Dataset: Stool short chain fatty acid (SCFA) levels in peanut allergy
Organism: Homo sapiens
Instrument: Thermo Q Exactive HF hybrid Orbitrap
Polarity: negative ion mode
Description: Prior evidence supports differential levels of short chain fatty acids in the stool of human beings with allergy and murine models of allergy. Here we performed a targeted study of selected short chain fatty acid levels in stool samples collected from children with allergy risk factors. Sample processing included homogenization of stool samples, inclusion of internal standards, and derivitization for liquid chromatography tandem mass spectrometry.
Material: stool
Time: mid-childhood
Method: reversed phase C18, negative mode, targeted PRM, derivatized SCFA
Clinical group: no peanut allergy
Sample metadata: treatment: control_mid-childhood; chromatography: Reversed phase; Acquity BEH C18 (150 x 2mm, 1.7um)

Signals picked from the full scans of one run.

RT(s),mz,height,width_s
289,176.9000,6.8e3,8
289,242.8998,6.1e3,3
289,194.9267,5.5e3,3
289,207.9756,9.6e3,35
289,224.8827,9.4e3,56
289,317.8924,7.8e3,3
289,284.8863,5.7e3,6
290,196.9434,1.3e4,98
290,227.0534,8.0e3,2
290,216.8889,7.9e3,11
290,224.0674,2.4e4,4
290,198.8850,7.5e3,2
290,345.9020,7.3e3,40
290,199.0971,6.4e3,4
290,288.9534,8.3e3,27
290,299.8413,7.7e3,6
290,438.8741,6.0e3,2
290,169.0862,5.0e3,3
290,268.0577,1.4e4,3
290,201.0763,8.7e3,72
290,200.9190,7.5e3,2
290,255.9509,5.9e3,6
290,180.8122,5.7e3,6
291,186.8874,7.5e3,13
291,155.0705,5.0e3,2
291,282.9365,7.1e3,11
291,369.9221,5.7e3,3
291,180.9289,9.0e3,10
291,172.9289,7.7e3,45
291,327.8598,5.2e3,2
291,190.0140,1.3e4,2
291,187.0606,9.2e3,16
291,207.0507,7.2e3,7
291,186.9116,5.2e3,2
292,168.9194,6.0e3,9
292,222.9108,6.0e3,5
292,217.1078,6.6e3,11
292,198.0460,6.2e3,5
292,172.8295,5.7e3,6
292,222.9835,5.6e3,5
292,194.9881,5.5e3,2
292,174.9139,1.5e4,8
292,179.9020,8.0e3,5
292,281.8549,5.0e3,5
292,171.8307,1.1e4,4
292,231.8711,7.2e3,11
292,277.9066,6.4e3,3
292,159.0847,5.7e3,4
293,168.9478,8.2e3,5
293,398.8869,6.5e3,7
293,276.9222,5.6e3,4
293,384.8848,6.1e3,11
293,166.9605,4.9e3,5
293,183.9125,4.9e3,3
294,171.8311,9.9e3,5
294,200.9190,5.9e3,2
294,433.8371,5.8e3,2
294,369.9221,5.5e3,2
294,205.1078,5.2e3,4
294,405.8766,6.1e3,4
295,216.0128,7.2e3,2
295,332.9323,5.9e3,6
295,400.9096,7.1e3,10
295,235.8610,1.4e4,10
295,194.9268,6.5e3,3
295,189.8884,6.1e3,7
295,333.0184,5.3e3,4
295,244.9602,1.2e4,84
295,268.9209,7.2e3,17
295,299.8413,6.1e3,10
296,207.0507,5.8e3,3
296,198.8849,7.3e3,8
296,288.9006,6.7e3,6
296,438.8742,6.1e3,11
296,155.0704,5.9e3,2
296,246.9233,5.7e3,4
296,257.1031,5.0e3,2
296,266.9100,6.7e3,13
296,234.9338,6.2e3,6
297,222.8856,1.1e4,87
297,168.9471,7.8e3,3
297,373.9055,6.6e3,8
297,256.9206,6.2e3,3
297,199.0970,5.7e3,4
297,242.8747,5.4e3,5
297,179.8411,5.2e3,3
297,200.9190,7.0e3,6
297,369.9219,6.5e3,2
297,180.8121,6.2e3,2
297,193.9261,6.1e3,9
297,198.0460,6.0e3,3
297,244.8974,6.0e3,6
297,277.9065,5.9e3,1
297,355.8937,7.7e3,8
297,222.9108,6.6e3,7
297,267.0464,5.2e3,3
297,179.0343,5.4e3,5
298,186.9386,8.3e3,31
298,171.9404,6.5e3,19
298,321.9118,5.0e3,1
298,189.0762,6.4e3,7
298,213.0223,1.5e4,52
298,203.0556,1.2e4,4
298,171.8307,9.1e3,4
298,271.0437,6.8e3,2
299,180.9293,9.7e3,10
299,162.9116,7.7e3,23
299,236.9362,6.0e3,5
299,405.8767,7.0e3,5
299,180.8121,6.2e3,5
299,245.1029,5.9e3,6
299,214.0329,5.8e3,11
299,306.9378,5.1e3,4
299,186.1129,1.3e4,3
299,171.8312,9.5e3,7
299,155.0453,5.7e3,10
300,207.0507,7.3e3,45
300,173.0449,5.9e3,2
300,168.9479,9.2e3,4
300,384.8848,6.4e3,4
300,228.9939,5.7e3,2
300,169.0862,5.5e3,2
300,257.0490,5.4e3,2
300,243.1236,1.3e4,3
300,252.8833,7.8e3,7
300,179.9805,7.6e3,30
300,226.9000,7.4e3,11
300,367.9067,6.1e3,5
300,281.8549,5.9e3,3
300,191.1072,5.9e3,13
300,391.8883,6.9e3,12
300,379.9222,5.8e3,3
301,231.0873,6.6e3,8
301,202.9179,6.3e3,10
301,272.8805,6.3e3,15
301,254.9057,5.9e3,2
301,198.8943,5.7e3,4
301,236.9121,6.1e3,13
301,377.8443,6.5e3,3
302,238.8707,5.1e3,8
302,200.9858,8.4e3,56
302,244.9853,7.4e3,59
302,226.8999,7.0e3,5
302,243.9560,7.0e3,21
302,410.8128,6.5e3,9
302,172.8295,6.3e3,10
302,174.9140,1.6e4,7
302,235.8612,1.4e4,7
302,168.9479,9.2e3,2
302,159.9810,8.0e3,23
302,222.9834,6.2e3,11
302,299.8508,6.2e3,4
302,184.8951,5.6e3,7
302,191.9310,8.2e3,10
302,272.0791,8.1e3,3
302,180.8125,6.0e3,3
302,287.9155,6.0e3,1
303,198.0460,5.9e3,5
303,289.0940,5.1e3,2
303,356.9243,7.7e3,34
303,229.1443,1.1e4,4
303,255.9508,5.3e3,5
303,242.8748,5.0e3,1
303,198.8850,7.6e3,6
303,231.8711,5.3e3,2
303,193.9317,5.2e3,3
304,190.0140,8.9e3,3
304,357.0843,1.1e4,3
304,182.9211,8.2e3,8
304,267.9238,7.1e3,14
304,236.7588,7.6e3,11
304,176.8999,7.1e3,9
304,390.9017,6.6e3,12
304,373.9055,6.6e3,5
304,214.0330,5.8e3,2
304,245.1029,5.7e3,3
304,195.9065,5.5e3,4
304,256.9206,5.3e3,4
304,327.8596,5.0e3,2
305,160.9143,9.1e3,12
305,157.8621,7.1e3,5
305,229.9370,5.5e3,5
305,168.9477,7.1e3,3
305,207.9837,6.4e3,3
305,213.8872,6.2e3,3
305,181.9312,6.2e3,6
305,199.0970,6.0e3,5
305,462.8792,5.4e3,3
306,360.1316,1.2e4,3
306,292.8705,7.4e3,11
306,157.8715,5.9e3,4
306,283.9294,5.5e3,2
306,174.9977,9.3e3,2
306,189.0762,6.3e3,9
306,427.1472,1.4e4,3
306,202.9604,6.6e3,6
306,246.9233,6.3e3,4
306,227.0534,8.2e3,10
306,216.0128,7.5e3,6
306,367.9067,5.2e3,4
306,159.8859,5.1e3,4
307,269.0491,9.7e3,20
307,189.9205,5.5e3,4
307,189.8883,5.2e3,3
307,190.0140,6.8e3,1
307,192.8898,6.0e3,10
307,392.8467,6.1e3,2
307,384.8848,5.7e3,2
307,242.8749,5.3e3,1
307,222.9108,5.4e3,5
308,207.9842,6.4e3,4
308,245.1029,5.5e3,2
308,187.0605,5.0e3,3
308,235.9904,1.3e4,5
308,214.0329,5.2e3,2
308,237.9243,7.0e3,24
308,219.8451,6.6e3,4
308,319.8883,5.4e3,3
308,157.8621,7.0e3,3
308,244.8975,6.0e3,13
309,180.9294,9.3e3,6
309,323.0999,9.1e3,3
309,168.9480,8.3e3,3
309,272.8805,6.8e3,5
309,288.9006,5.9e3,5
309,195.9674,4.9e3,3
309,171.8312,9.4e3,5
309,299.8508,6.4e3,4
309,266.9101,6.2e3,7
309,175.1159,1.9e4,4
309,216.8889,5.9e3,6
309,186.8874,5.5e3,10
310,420.8601,7.5e3,5
310,180.8122,7.4e3,12
310,208.9828,7.1e3,10
310,365.8894,6.6e3,6
310,388.8743,6.4e3,16
310,162.9817,5.5e3,3
310,417.9253,8.0e3,19
310,201.9056,7.5e3,33
310,438.8742,6.7e3,37
310,172.9818,6.6e3,23
310,288.9147,5.2e3,3
311,468.8971,7.4e3,2
311,200.1287,5.2e3,1
311,235.8614,1.3e4,5
311,355.8556,6.2e3,17
311,234.9341,5.3e3,2
311,475.9888,2.0e4,4
311,348.0563,1.8e4,3
311,174.9141,1.5e4,5
311,387.9439,7.0e3,2
311,231.8711,5.5e3,10
312,467.0411,1.6e4,3
312,383.0377,9.2e3,4
312,383.0282,7.4e3,3
312,457.0126,7.0e3,2
312,384.8847,6.3e3,4
312,173.1176,6.3e3,13
312,199.0019,5.9e3,2
312,257.1032,5.0e3,2
312,361.9673,2.2e4,5
312,389.0250,1.8e4,3
312,461.0244,1.4e4,5
312,159.9810,8.3e3,32
312,381.0148,6.1e3,3
312,246.9233,5.9e3,3
312,377.0593,5.6e3,2
312,389.9409,5.5e3,1
312,416.0441,5.2e3,3
312,362.9753,2.5e4,3
312,361.0463,2.5e4,4
312,180.9229,2.1e4,72
312,219.9309,9.0e3,36
312,397.9725,8.8e3,3
312,377.0717,8.8e3,3
312,186.9386,8.2e3,28
312,396.9539,7.0e3,2
312,187.0605,6.4e3,2
312,199.0971,6.3e3,5
312,250.9156,6.2e3,3
312,191.9299,1.0e4,7
312,355.8938,6.7e3,2
312,213.8728,6.6e3,6
312,273.0982,5.5e3,4
312,229.1079,5.0e3,2
313,274.9604,9.3e3,58
313,259.9096,6.0e3,8
313,174.9964,1.5e4,5
313,182.9209,1.0e4,4
313,189.0763,7.1e3,2
313,226.9001,6.8e3,15
313,379.9222,6.8e3,12
313,172.8672,6.1e3,18
313,180.9294,9.2e3,6
313,153.9324,7.1e3,12
313,179.9805,6.1e3,5
314,236.9121,6.9e3,5
314,220.9236,6.7e3,21
314,200.1287,5.7e3,13
314,158.0143,5.2e3,3
314,156.9867,7.3e3,27
314,171.9404,6.5e3,6
314,234.7613,2.3e4,44
314,168.9478,9.8e3,3
314,236.7587,7.8e3,9
314,203.8440,7.6e3,6
314,171.8311,7.4e3,7
314,390.9018,5.7e3,4
314,269.0491,5.5e3,6
315,282.9365,8.2e3,49
315,162.9817,6.3e3,4
315,192.8898,6.0e3,6
315,335.8966,5.0e3,7
315,268.9208,7.1e3,22
315,214.0330,6.1e3,3
315,420.8602,6.1e3,3
315,168.9194,5.8e3,9
315,433.8370,5.5e3,2
315,213.8728,5.2e3,2
315,229.9371,5.1e3,2
316,355.8937,7.0e3,2
316,468.8972,6.5e3,2
316,194.9881,6.3e3,5
316,168.8355,7.6e3,15
316,162.9116,7.1e3,8
316,186.9117,5.9e3,4
316,193.9317,5.5e3,7
316,393.8500,5.2e3,2
316,288.9006,6.1e3,14
316,164.0345,6.1e3,11
316,360.8581,5.5e3,6
316,319.9838,7.4e3,9
316,181.9312,6.2e3,18
316,462.8795,5.5e3,5
316,193.9262,5.3e3,6
317,174.9141,1.5e4,5
317,182.9210,1.0e4,10
317,235.8615,1.2e4,6
317,360.1053,1.1e4,4
317,172.8295,8.4e3,6
317,384.8941,5.7e3,9
317,358.8200,5.6e3,6
317,238.8708,5.2e3,3
317,295.9054,6.4e3,20
318,405.8767,5.6e3,4
318,398.8869,5.0e3,3
318,373.9055,6.5e3,2
318,266.9947,5.7e3,2
318,355.8939,5.1e3,1
318,282.0733,9.7e3,4
318,168.9478,7.2e3,2
318,199.0971,6.3e3,10
318,236.9362,6.1e3,12
319,207.9841,6.5e3,11
319,222.9108,4.9e3,3
319,200.9190,7.0e3,17
319,180.8126,6.8e3,5
319,227.0923,6.5e3,6
319,172.9818,6.4e3,1
319,191.1072,5.8e3,3
319,180.9294,9.3e3,5
319,250.9157,6.2e3,10
319,266.9102,6.1e3,9
319,227.0534,5.1e3,4
320,168.9479,8.1e3,2
320,174.9141,1.4e4,4
320,207.8773,5.4e3,2
320,176.9000,5.4e3,5
321,267.0464,7.1e3,2
321,189.8884,5.9e3,2
321,199.0020,5.3e3,4
321,235.8615,1.1e4,4
321,168.9473,7.9e3,4
321,390.9019,6.0e3,9
321,226.8999,6.2e3,3
321,220.9236,6.0e3,7
321,198.8851,5.8e3,2
321,159.8860,5.4e3,9
321,273.0983,5.3e3,6
321,242.8751,5.0e3,2
322,420.2734,1.9e4,3
322,417.9255,6.3e3,11
322,157.8715,5.5e3,6
322,365.8894,7.5e3,13
322,242.8873,5.4e3,5
322,168.9195,5.4e3,1
322,162.9817,5.1e3,6
322,239.8965,6.6e3,2
322,259.9095,5.8e3,4
323,331.1090,1.1e4,3
323,180.9297,8.9e3,5
323,189.0763,6.2e3,16
323,203.0920,5.1e3,6
323,168.9231,5.0e3,6
323,227.1287,1.2e4,3
323,171.8313,8.2e3,10
323,405.8769,7.1e3,4
323,198.8943,5.6e3,2
323,191.1072,5.4e3,4
